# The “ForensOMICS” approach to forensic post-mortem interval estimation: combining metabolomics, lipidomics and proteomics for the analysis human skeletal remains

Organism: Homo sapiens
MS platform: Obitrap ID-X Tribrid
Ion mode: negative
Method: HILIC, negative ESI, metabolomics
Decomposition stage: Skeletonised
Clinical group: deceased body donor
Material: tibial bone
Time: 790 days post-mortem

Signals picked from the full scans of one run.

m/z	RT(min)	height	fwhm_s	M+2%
618.351	2.80	8.3e4	6	-
993.590	2.80	7.6e4	3	-
374.290	2.80	7.4e4	5	-
491.323	2.80	7.2e4	5	-
701.592	2.80	7.1e4	5	-
1111.002	2.80	6.9e4	5	-
589.445	2.80	6.7e4	5	-
438.287	2.80	6.6e4	12	-
489.321	2.80	6.4e4	11	-
512.175	2.80	6.4e4	6	-
661.403	2.80	6.3e4	6	-
686.427	2.80	6.1e4	11	-
554.368	2.80	5.9e4	2	-
570.385	2.80	5.7e4	5	-
484.329	2.80	5.6e4	8	-
777.622	2.80	5.5e4	3	-
423.144	2.80	5.4e4	6	-
561.377	2.80	5.3e4	5	-
702.594	2.80	5.2e4	2	-
353.304	2.80	5.0e4	10	-
543.366	2.80	5.0e4	4	-
396.257	2.80	4.9e4	11	-
657.138	2.80	4.9e4	5	-
406.305	2.80	4.6e4	7	-
431.190	2.80	4.6e4	11	-
627.403	2.80	4.6e4	5	-
725.125	2.80	4.5e4	6	-
586.357	2.80	4.4e4	5	-
612.391	2.80	4.4e4	6	-
528.290	2.80	4.4e4	6	-
468.342	2.80	4.4e4	3	-
583.213	2.80	4.2e4	16	-
565.266	2.80	4.1e4	5	-
559.305	2.80	4.1e4	10	-
625.260	2.80	4.1e4	14	-
452.311	2.80	4.1e4	14	-
428.300	2.80	4.0e4	5	-
797.579	2.80	3.8e4	3	-
487.305	2.80	3.6e4	5	-
450.332	2.80	3.6e4	5	-
577.445	2.80	3.5e4	5	-
793.114	2.80	3.2e4	5	-
532.822	2.80	3.2e4	8	-
442.280	2.80	3.1e4	6	-
1113.016	2.80	3.0e4	4	-
385.937	2.80	3.0e4	12	-
519.369	2.80	2.9e4	3	-
533.453	2.80	2.8e4	3	-
611.382	2.80	2.8e4	15	-
540.363	2.80	2.7e4	3	-
411.296	2.80	2.7e4	8	-
807.621	2.80	2.7e4	9	-
464.876	2.80	2.7e4	5	-
396.889	2.80	2.5e4	12	-
398.089	2.80	2.4e4	9	-
397.306	2.80	2.3e4	5	-
516.313	2.80	2.3e4	4	-
568.367	2.80	2.3e4	6	-
579.410	2.81	1.1e5	5	-
526.865	2.81	1.1e5	18	-
570.337	2.81	1.0e5	11	46
763.573	2.81	8.9e4	12	33
600.373	2.81	8.8e4	13	-
582.878	2.81	8.7e4	41	-
536.197	2.81	8.3e4	16	-
377.299	2.81	7.6e4	10	-
469.127	2.81	6.2e4	15	-
662.839	2.81	5.5e4	6	-
652.464	2.81	5.3e4	5	-
859.533	2.81	5.2e4	5	-
561.301	2.81	5.2e4	12	-
684.424	2.81	5.1e4	16	-
551.379	2.81	4.4e4	2	-
586.324	2.81	3.5e4	16	-
533.290	2.81	3.4e4	6	-
718.364	2.81	3.3e4	12	-
373.239	2.81	3.2e4	3	-
476.156	2.81	2.6e4	14	-
524.368	2.81	2.5e4	5	-
369.186	2.81	2.5e4	3	-
388.305	2.81	2.4e4	3	-
517.259	2.81	2.4e4	11	-
398.334	2.81	2.3e4	8	-
877.659	2.81	2.3e4	3	-
553.279	2.81	2.2e4	4	-
353.162	2.82	7.9e4	5	-
594.392	2.82	6.3e4	4	-
375.256	2.82	4.2e4	10	-
464.833	2.82	3.3e4	12	-
371.236	2.82	3.0e4	5	-
440.336	2.82	3.0e4	5	-
362.939	2.82	2.6e4	9	-
600.810	2.82	2.6e4	11	-
396.204	2.82	2.5e4	4	-
374.130	2.83	1.2e5	5	58
440.283	2.83	1.1e5	5	-
520.848	2.83	8.1e4	23	-
606.322	2.83	7.0e4	12	70
588.836	2.83	6.6e4	11	-
441.279	2.83	6.4e4	9	-
472.329	2.83	5.7e4	5	-
577.394	2.83	4.9e4	3	-
650.366	2.83	4.8e4	15	-
495.362	2.83	4.7e4	6	-
505.333	2.83	4.3e4	6	-
379.351	2.83	3.6e4	5	-
713.472	2.83	3.3e4	11	-
375.209	2.83	3.3e4	5	-
761.543	2.83	3.3e4	4	-
840.561	2.83	3.0e4	4	-
599.327	2.83	2.8e4	17	-
619.352	2.83	2.7e4	3	-
424.146	2.83	2.6e4	3	-
610.826	2.83	2.5e4	6	-
455.278	2.83	2.4e4	4	-
497.295	2.83	2.3e4	7	-
537.487	2.84	1.1e5	4	-
527.287	2.84	1.0e5	11	-
591.388	2.84	9.7e4	5	-
411.268	2.84	9.3e4	9	-
397.087	2.84	9.0e4	10	-
805.620	2.84	8.4e4	12	-
452.860	2.84	8.2e4	16	-
731.439	2.84	7.7e4	16	-
384.873	2.84	7.4e4	18	-
683.421	2.84	7.4e4	15	-
397.330	2.84	6.1e4	9	-
469.284	2.84	6.1e4	4	-
596.400	2.84	5.6e4	6	-
410.292	2.84	5.6e4	6	-
503.372	2.84	5.4e4	5	-
477.323	2.84	5.0e4	4	-
374.316	2.84	5.0e4	7	-
499.348	2.84	4.9e4	6	-
409.289	2.84	4.9e4	6	-
569.382	2.84	4.7e4	5	-
644.380	2.84	4.4e4	14	-
463.325	2.84	4.2e4	18	-
589.151	2.84	4.0e4	5	-
519.389	2.84	4.0e4	6	-
656.883	2.84	4.0e4	12	-
534.283	2.84	4.0e4	12	-
620.407	2.84	3.3e4	5	-
470.358	2.84	3.2e4	5	-
630.367	2.84	3.1e4	9	-
391.250	2.84	3.1e4	8	-
807.427	2.84	3.0e4	12	-
376.106	2.84	3.0e4	5	-
516.916	2.84	2.9e4	16	-
537.320	2.84	2.9e4	11	-
852.634	2.84	2.9e4	8	-
612.298	2.84	2.9e4	11	-
642.434	2.84	2.8e4	10	-
512.322	2.84	2.7e4	6	-
687.430	2.84	2.5e4	13	-
422.300	2.84	2.5e4	5	-
447.134	2.84	2.5e4	16	-
594.852	2.85	8.9e4	14	-
439.352	2.85	7.1e4	12	-
688.389	2.85	5.6e4	16	-
372.318	2.85	5.4e4	5	-
494.150	2.85	5.1e4	17	-
376.295	2.85	4.5e4	5	-
366.086	2.85	4.3e4	17	-
629.418	2.85	4.1e4	5	-
477.156	2.85	3.6e4	8	-
359.261	2.85	3.4e4	8	-
1103.014	2.85	3.2e4	5	-
379.320	2.85	2.8e4	9	-
498.305	2.85	2.7e4	9	-
474.156	2.85	2.6e4	14	-
361.162	2.85	2.6e4	15	-
358.150	2.85	2.5e4	15	-
819.127	2.85	2.4e4	8	-
511.348	2.85	2.3e4	7	-
669.454	2.85	2.2e4	8	-
396.846	2.86	4.4e4	13	-
643.524	2.86	3.3e4	7	-
400.146	2.86	3.3e4	5	-
542.839	2.86	2.9e4	7	-
827.490	2.87	6.9e4	5	-
615.522	2.87	5.9e4	5	-
615.166	2.87	5.2e4	8	-
482.955	2.87	4.6e4	18	-
547.179	2.87	4.3e4	8	-
437.311	2.87	4.1e4	9	-
448.994	2.87	3.7e4	7	-
751.140	2.87	3.6e4	9	-
413.266	2.87	3.4e4	8	-
396.216	2.87	3.2e4	5	-
653.465	2.87	3.1e4	8	-
475.325	2.87	3.0e4	5	-
729.609	2.87	2.8e4	8	-
366.266	2.87	2.5e4	4	-
651.368	2.87	2.2e4	16	-
383.351	2.88	4.3e4	9	-
532.929	2.88	4.1e4	15	-
393.285	2.88	3.0e4	7	-
614.492	2.88	2.7e4	5	-
649.371	2.89	4.9e4	14	-
